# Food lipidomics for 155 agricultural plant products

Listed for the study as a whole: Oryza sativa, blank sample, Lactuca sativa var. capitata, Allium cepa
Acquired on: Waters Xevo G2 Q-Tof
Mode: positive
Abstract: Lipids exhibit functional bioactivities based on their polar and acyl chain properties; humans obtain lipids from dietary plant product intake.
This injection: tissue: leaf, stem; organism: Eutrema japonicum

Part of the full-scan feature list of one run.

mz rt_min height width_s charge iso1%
697.481 11.54 3.1e2 3 - -
712.491 11.55 3.5e2 2 - -
715.430 11.55 2.9e2 4 - -
147.930 11.55 8.2e2 2 - -
139.123 11.55 5.2e2 2 - -
427.383 11.55 3.0e2 3 - -
715.500 11.55 2.9e2 2 - -
1196.134 11.56 3.4e2 2 - -
207.164 11.56 3.2e2 3 - -
427.371 11.57 4.6e2 2 - -
129.102 11.58 4.2e2 5 - -
714.508 11.58 5.6e2 4 - -
301.216 11.58 6.2e2 2 - -
170.134 11.59 9.6e2 4 - -
149.933 11.59 7.8e2 14 - -
125.105 11.59 3.3e2 2 - -
147.933 11.59 9.2e2 8 - -
188.961 11.59 8.5e2 3 - -
167.034 11.59 5.9e2 3 - -
392.289 11.59 3.4e2 3 - -
163.123 11.60 5.2e2 2 - -
151.124 11.60 4.2e2 1 - -
693.449 11.61 4.2e2 2 - -
129.094 11.61 3.2e2 2 - -
170.130 11.61 1.1e3 3 - -
188.958 11.61 6.4e2 5 - -
714.498 11.62 8.7e2 3 - -
190.959 11.62 1.2e3 3 - -
207.169 11.62 3.3e2 1 - -
689.498 11.62 3.3e2 3 - -
125.110 11.62 2.8e2 4 - -
149.024 11.63 9.4e2 6 - -
139.123 11.63 4.4e2 5 - -
715.426 11.64 2.8e2 1 - -
279.165 11.64 3.5e2 2 - -
147.928 11.65 8.5e2 4 - -
711.473 11.65 5.8e2 2 - -
712.464 11.65 3.4e2 3 - -
169.137 11.66 8.9e2 3 - -
450.362 11.67 8.6e2 2 - -
301.217 11.67 3.8e2 8 - -
170.127 11.67 8.2e2 3 - -
188.951 11.67 6.7e2 3 - -
156.138 11.67 3.1e2 3 - -
155.119 11.67 3.9e2 1 - -
689.477 11.68 2.8e2 1 - -
688.493 11.69 5.4e2 3 - -
427.379 11.69 5.1e2 8 1 44
139.127 11.69 3.4e2 2 - -
690.506 11.69 3.0e2 5 - -
151.124 11.70 4.5e2 4 - -
279.156 11.70 4.1e2 2 - -
158.159 11.70 2.9e2 2 - -
142.127 11.70 2.8e2 2 - -
199.172 11.70 3.8e2 4 - -
198.162 11.70 4.1e2 1 - -
710.464 11.71 7.4e2 3 - -
714.510 11.71 4.5e2 3 - -
183.152 11.71 6.4e2 5 - -
338.344 11.71 4.2e2 1 - -
693.449 11.72 5.0e2 3 - -
125.109 11.72 4.2e2 3 - -
279.163 11.72 3.3e2 3 - -
392.288 11.72 3.8e2 5 - -
137.108 11.73 3.5e2 2 - -
688.493 11.73 6.4e2 2 - -
695.456 11.73 5.3e2 2 - -
207.163 11.73 4.1e2 1 - -
147.932 11.73 1.0e3 6 - -
169.139 11.73 8.7e2 3 - -
712.491 11.73 3.7e2 2 - -
129.104 11.74 5.7e2 4 - -
711.478 11.74 4.4e2 2 - -
711.468 11.74 2.9e2 1 - -
716.516 11.75 3.5e2 4 - -
169.134 11.75 8.9e2 7 - -
190.959 11.75 6.8e2 2 - -
128.109 11.75 5.6e2 4 - -
139.123 11.75 3.9e2 4 - -
190.957 11.76 1.0e3 3 - -
158.153 11.76 3.3e2 1 - -
715.519 11.76 2.8e2 4 - -
170.129 11.76 1.2e3 8 - -
871.584 11.76 3.6e2 2 - -
149.028 11.77 4.7e2 4 - -
125.106 11.77 4.2e2 2 - -
710.478 11.77 4.9e2 2 - -
251.185 11.77 4.6e2 1 - -
693.431 11.77 4.4e2 2 - -
167.035 11.78 3.9e2 3 - -
450.353 11.78 2.8e2 3 - -
338.343 11.79 2.9e2 3 - -
171.150 11.79 5.6e2 8 - -
427.370 11.80 6.5e2 2 - -
714.514 11.80 4.6e2 3 - -
690.499 11.80 3.4e2 2 - -
155.121 11.80 4.8e2 2 - -
209.081 11.80 3.0e2 3 - -
694.440 11.81 4.4e2 1 - -
688.477 11.81 3.9e2 2 - -
190.958 11.81 1.0e3 4 - -
183.151 11.81 4.7e2 5 - -
129.103 11.81 3.6e2 6 - -
111.092 11.82 4.5e2 3 - -
114.093 11.82 4.3e2 1 - -
171.145 11.82 3.3e2 2 - -
391.287 11.83 1.1e3 3 - -
147.937 11.83 5.5e2 2 - -
188.960 11.83 1.1e3 6 - -
714.504 11.83 3.5e2 2 - -
285.225 11.83 3.1e2 2 - -
155.117 11.83 3.0e2 2 - -
147.930 11.84 7.3e2 3 - -
125.108 11.84 5.1e2 3 - -
695.464 11.84 3.3e2 1 - -
128.110 11.84 5.2e2 4 - -
199.172 11.84 3.9e2 3 - -
170.124 11.85 7.1e2 2 - -
149.025 11.85 6.6e2 7 - -
690.502 11.85 3.0e2 1 - -
169.135 11.85 9.6e2 4 - -
714.496 11.86 7.2e2 2 - -
279.164 11.86 3.3e2 3 - -
167.037 11.86 3.3e2 3 - -
712.488 11.86 3.0e2 4 - -
710.478 11.86 7.4e2 4 - -
149.931 11.87 1.1e3 4 - -
170.131 11.87 8.7e2 3 - -
114.092 11.87 3.5e2 2 - -
128.106 11.88 6.7e2 2 - -
237.178 11.89 3.9e2 2 - -
301.217 11.90 4.8e2 2 - -
693.437 11.90 3.1e2 3 - -
147.929 11.91 9.0e2 1 - -
156.115 11.91 3.9e2 2 - -
183.148 11.91 3.2e2 3 - -
301.221 11.92 3.8e2 3 - -
167.032 11.92 3.8e2 3 - -
111.093 11.93 3.1e2 4 - -
219.179 11.93 3.1e2 2 - -
688.491 11.94 6.3e2 12 - -
714.498 11.94 4.6e2 3 - -
170.131 11.95 7.3e2 3 1 21
710.473 11.95 6.5e2 4 1 40
183.151 11.95 5.8e2 8 - -
155.116 11.95 4.6e2 3 - -
151.125 11.96 7.3e2 3 - -
125.105 11.96 3.6e2 2 - -
129.104 11.97 3.0e2 3 - -
171.141 11.98 2.9e2 3 - -
688.483 11.98 6.7e2 2 - -
279.158 11.99 5.2e2 3 - -
219.173 11.99 3.0e2 1 - -
155.122 11.99 3.5e2 2 - -
137.110 12.00 5.0e2 2 - -
719.450 12.00 3.0e2 4 - -
171.152 12.00 6.5e2 4 - -
301.218 12.01 4.8e2 2 - -
392.278 12.01 3.9e2 3 - -
149.027 12.02 7.0e2 7 - -
338.342 12.02 3.6e2 3 - -
427.387 12.02 3.2e2 4 - -
137.105 12.02 3.1e2 4 - -
155.112 12.04 4.7e2 3 - -
199.170 12.04 3.4e2 2 - -
171.149 12.04 4.0e2 6 - -
151.121 12.05 6.1e2 3 - -
188.957 12.06 9.3e2 4 - -
129.102 12.06 4.8e2 5 - -
689.496 12.06 4.1e2 5 1 48
158.152 12.08 3.1e2 3 - -
714.498 12.08 3.0e2 2 - -
190.961 12.09 5.0e2 2 - -
338.339 12.09 2.9e2 3 - -
183.148 12.10 5.9e2 4 - -
693.444 12.10 4.2e2 4 - -
688.505 12.10 3.6e2 2 - -
167.032 12.10 3.5e2 5 - -
301.208 12.10 3.3e2 4 - -
167.035 12.10 5.3e2 2 - -
690.505 12.11 3.1e2 1 - -
129.106 12.11 3.1e2 3 - -
171.130 12.12 3.8e2 2 - -
170.133 12.14 1.2e3 7 - -
427.379 12.14 4.7e2 3 - -
137.109 12.14 3.7e2 1 - -
392.284 12.14 5.4e2 3 - -
782.569 12.14 3.0e2 2 - -
715.435 12.14 2.8e2 2 - -
170.154 12.15 5.5e2 3 - -
711.469 12.15 2.8e2 3 - -
171.151 12.15 7.1e2 2 - -
155.119 12.15 3.9e2 3 - -
156.138 12.16 3.2e2 2 - -
710.484 12.17 9.3e2 3 - -
190.957 12.17 8.0e2 4 - -
155.102 12.17 3.1e2 2 - -
188.957 12.17 1.1e3 5 - -
171.149 12.17 3.2e2 5 - -
151.123 12.18 4.6e2 1 - -
689.494 12.18 6.2e2 2 - -
149.023 12.19 8.0e2 8 - -
714.511 12.19 6.0e2 2 - -
147.929 12.19 6.8e2 2 - -
714.495 12.20 8.9e2 2 - -
265.143 12.22 3.1e2 2 - -
693.447 12.22 5.2e2 5 - -
301.214 12.22 3.8e2 5 - -
188.953 12.23 5.0e2 2 - -
199.171 12.23 3.2e2 2 - -
188.962 12.23 5.2e2 3 - -
151.120 12.24 5.0e2 2 - -
183.149 12.25 5.2e2 6 - -
111.093 12.25 4.9e2 1 - -
279.163 12.25 4.9e2 2 - -
139.124 12.26 4.4e2 2 - -
170.130 12.26 1.0e3 8 - -
190.957 12.26 8.6e2 8 - -
207.161 12.26 4.2e2 4 - -
715.448 12.26 2.9e2 2 - -
167.036 12.26 6.8e2 1 - -
691.486 12.27 3.1e2 2 - -
301.219 12.27 3.8e2 4 - -
155.118 12.28 4.1e2 8 - -
111.090 12.28 3.6e2 2 - -
714.501 12.29 6.8e2 2 - -
688.484 12.29 6.2e2 6 - -
219.174 12.29 3.9e2 2 - -
893.540 12.29 3.3e2 2 - -
693.458 12.29 4.5e2 4 - -
715.423 12.30 3.1e2 2 - -
1265.179 12.30 3.3e2 1 - -
149.024 12.31 8.7e2 13 - -
149.929 12.31 7.8e2 2 - -
710.469 12.31 7.7e2 4 - -
207.157 12.31 3.4e2 2 - -
129.101 12.32 3.4e2 2 - -
199.167 12.32 3.0e2 2 - -
139.121 12.33 4.9e2 2 - -
125.108 12.33 4.2e2 4 - -
689.509 12.33 3.4e2 2 1 67
715.503 12.33 3.2e2 2 - -
241.205 12.34 2.9e2 3 - -
171.149 12.34 5.9e2 6 - -
169.134 12.35 1.2e3 30 - -
188.958 12.35 8.2e2 8 - -
128.107 12.35 5.3e2 3 - -
158.155 12.35 3.2e2 2 - -
142.122 12.36 3.0e2 3 - -
710.466 12.36 7.3e2 2 - -
694.440 12.36 3.1e2 2 - -
190.958 12.36 6.6e2 2 - -
716.513 12.37 4.2e2 3 - -
167.033 12.37 4.1e2 3 - -
156.139 12.37 2.9e2 1 - -
156.110 12.37 3.1e2 1 - -
139.126 12.38 4.8e2 5 - -
688.496 12.40 8.5e2 2 1 24
338.336 12.41 3.0e2 2 - -
125.105 12.41 4.0e2 3 - -
142.126 12.41 3.4e2 3 - -
137.108 12.41 3.0e2 2 - -
714.488 12.42 3.7e2 4 - -
694.450 12.42 4.1e2 2 - -
167.038 12.42 3.3e2 3 - -
248.162 12.42 3.2e2 2 - -
279.156 12.44 5.4e2 2 - -
689.490 12.44 4.1e2 2 - -
151.125 12.44 3.4e2 2 - -
149.930 12.45 9.0e2 4 - -
712.493 12.45 3.6e2 1 - -
139.128 12.45 5.5e2 2 - -
688.481 12.45 5.0e2 4 - -
171.143 12.46 4.6e2 2 - -
871.573 12.46 2.9e2 2 - -
183.156 12.46 2.8e2 1 - -
188.961 12.47 6.9e2 2 - -
163.137 12.47 3.3e2 2 - -
125.107 12.47 4.7e2 1 - -
171.152 12.47 5.2e2 2 - -
190.963 12.48 4.6e2 2 - -
688.458 12.48 3.1e2 2 - -
147.932 12.49 1.0e3 20 - -
710.479 12.49 5.5e2 7 - -
391.284 12.49 1.2e3 2 1 34
155.120 12.49 3.3e2 1 - -
183.151 12.50 4.5e2 2 - -
693.447 12.50 3.7e2 4 - -
190.958 12.51 9.8e2 11 - -
893.558 12.51 6.7e2 2 - -
714.507 12.51 6.2e2 4 - -
301.213 12.51 4.3e2 3 - -
170.130 12.52 1.2e3 9 - -
690.504 12.52 3.1e2 4 - -
391.288 12.53 1.0e3 2 - -
155.116 12.53 4.6e2 5 - -
689.493 12.53 2.8e2 2 - -
710.472 12.53 7.7e2 3 1 40
149.933 12.53 7.5e2 3 - -
427.373 12.53 5.4e2 3 - -
139.125 12.54 5.2e2 2 - -
129.106 12.54 6.0e2 2 - -
139.121 12.55 4.8e2 1 - -
207.161 12.56 3.5e2 3 - -
149.929 12.56 8.9e2 3 - -
714.503 12.56 4.7e2 4 - -
183.154 12.56 2.8e2 1 - -
450.349 12.57 5.0e2 3 - -
301.215 12.57 4.0e2 3 - -
714.495 12.57 3.6e2 2 - -
391.283 12.57 1.2e3 8 - -
188.958 12.57 7.9e2 13 - -
693.446 12.58 6.3e2 2 - -
128.111 12.58 4.2e2 2 - -
129.102 12.58 3.2e2 3 - -
279.159 12.58 2.8e2 2 - -
190.960 12.58 6.9e2 3 - -
151.123 12.58 5.6e2 2 - -
716.517 12.58 3.0e2 1 - -
688.493 12.59 9.6e2 1 - -
712.503 12.59 3.0e2 1 - -
137.109 12.59 3.5e2 2 - -
171.147 12.60 4.1e2 4 - -
151.128 12.60 7.1e2 3 - -
149.927 12.60 6.5e2 3 - -
167.035 12.60 3.9e2 2 - -
689.495 12.60 3.6e2 4 - -
710.483 12.60 7.0e2 3 - -
714.514 12.60 4.9e2 2 1 46
111.092 12.61 2.9e2 3 - -
169.135 12.62 7.7e2 6 - -
125.108 12.63 4.5e2 4 - -
279.156 12.63 3.1e2 4 - -
717.436 12.63 4.4e2 1 - -
714.491 12.64 4.9e2 3 - -
155.118 12.64 3.3e2 8 - -
139.121 12.65 3.5e2 3 - -
712.481 12.65 6.0e2 4 - -
171.140 12.66 3.7e2 4 - -
128.107 12.66 6.5e2 3 - -
715.508 12.67 5.7e2 2 - -
137.109 12.68 3.9e2 3 - -
171.151 12.68 6.8e2 5 - -
719.461 12.68 3.2e2 4 - -
183.157 12.69 3.2e2 1 - -
190.958 12.69 1.0e3 3 - -
694.464 12.69 3.1e2 3 - -
391.282 12.70 6.3e2 6 1 29
170.129 12.70 1.2e3 6 - -
671.449 12.70 4.1e2 3 - -
719.440 12.70 3.5e2 4 - -
715.424 12.71 9.3e2 1 - -
139.128 12.71 5.1e2 2 - -
689.492 12.71 5.4e2 6 - -
149.024 12.71 4.7e2 7 - -
715.500 12.71 3.1e2 2 - -
188.959 12.72 8.5e2 6 - -
139.124 12.72 2.9e2 2 - -
137.106 12.72 2.8e2 2 - -
693.445 12.73 8.7e2 5 - -
128.107 12.73 6.4e2 2 - -
125.109 12.73 3.8e2 3 - -
690.501 12.73 4.8e2 3 - -
118.085 12.73 4.0e2 2 - -
129.105 12.73 3.0e2 6 - -
183.152 12.73 2.8e2 8 - -
169.129 12.74 1.1e3 2 - -
696.464 12.74 3.4e2 2 - -
695.448 12.74 2.8e2 2 - -
714.507 12.74 1.0e3 9 - -
111.092 12.75 3.2e2 2 - -
171.150 12.76 4.7e2 2 - -
713.491 12.76 2.8e2 2 - -
712.499 12.76 5.7e2 3 - -
183.147 12.76 3.4e2 5 - -
697.474 12.76 3.3e2 2 - -
147.933 12.77 8.4e2 4 - -
715.507 12.77 4.3e2 1 - -
689.506 12.78 3.5e2 4 - -
671.462 12.78 3.7e2 4 - -
128.105 12.78 4.4e2 3 - -
573.495 12.78 3.6e2 2 - -
171.144 12.79 3.6e2 2 - -
693.451 12.79 7.9e2 1 - -
170.125 12.80 6.8e2 2 - -
151.120 12.80 5.5e2 1 - -
711.483 12.80 5.5e2 1 - -
695.448 12.80 5.5e2 1 1 25
714.495 12.81 1.1e3 2 - -
149.931 12.81 7.9e2 7 - -
137.103 12.81 2.9e2 1 - -
710.484 12.81 8.7e2 3 - -
697.482 12.81 3.0e2 2 - -
756.551 12.81 2.9e2 3 - -
711.464 12.82 3.9e2 2 - -
188.957 12.82 8.6e2 8 - -
391.288 12.82 4.6e2 3 - -
595.471 12.82 2.9e2 4 1 61
169.134 12.83 4.8e2 3 - -
128.109 12.83 3.4e2 3 - -
